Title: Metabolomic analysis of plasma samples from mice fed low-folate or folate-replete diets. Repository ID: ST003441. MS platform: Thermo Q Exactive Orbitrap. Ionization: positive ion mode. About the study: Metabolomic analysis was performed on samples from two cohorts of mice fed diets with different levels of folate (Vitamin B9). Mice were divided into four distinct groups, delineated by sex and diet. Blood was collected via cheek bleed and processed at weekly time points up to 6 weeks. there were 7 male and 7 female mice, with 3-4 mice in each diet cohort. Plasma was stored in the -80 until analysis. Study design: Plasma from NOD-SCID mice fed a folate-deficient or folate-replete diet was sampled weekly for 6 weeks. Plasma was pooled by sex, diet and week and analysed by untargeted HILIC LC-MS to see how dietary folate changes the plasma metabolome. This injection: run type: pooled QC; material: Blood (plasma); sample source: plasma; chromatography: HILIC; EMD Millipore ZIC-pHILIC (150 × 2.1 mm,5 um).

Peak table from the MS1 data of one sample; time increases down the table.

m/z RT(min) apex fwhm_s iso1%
132.052 4.98 1.6e5 17 -
129.143 4.98 1.5e5 8 -
84.508 4.98 1.3e5 11 -
127.098 4.98 1.2e5 18 -
245.095 4.98 1.2e5 30 -
420.332 4.98 1.2e5 62 -
145.979 4.98 9.8e4 31 -
120.046 5.00 3.6e5 18 -
886.116 5.00 2.8e5 18 155
77.038 5.00 2.4e5 18 -
175.116 5.00 2.2e5 14 -
199.116 5.00 2.1e5 24 -
152.108 5.00 1.8e5 13 -
171.138 5.00 1.8e5 187 -
887.118 5.00 1.6e5 24 -
86.951 5.00 1.2e5 28 -
843.069 5.00 1.1e5 12 -
207.113 5.02 3.8e5 20 -
93.070 5.02 3.3e5 17 -
91.054 5.02 3.1e5 14 -
217.140 5.02 2.4e5 12 -
220.077 5.02 2.0e5 23 -
558.323 5.02 1.4e5 18 -
336.180 5.02 1.3e5 23 -
110.078 5.02 1.2e5 15 -
414.245 5.02 1.0e5 13 -
148.076 5.02 1.0e5 23 -
87.044 5.02 1.0e5 46 -
158.090 5.04 7.0e5 18 -
140.079 5.04 6.5e5 18 -
190.086 5.04 6.0e5 14 -
882.774 5.04 5.8e5 12 137
404.218 5.04 1.9e5 15 -
269.035 5.04 1.4e5 17 -
325.176 5.04 1.4e5 18 -
193.095 5.04 1.4e5 38 -
840.399 5.04 1.3e5 20 -
127.050 5.04 1.2e5 27 -
338.166 5.04 1.2e5 25 -
280.121 5.04 1.2e5 37 -
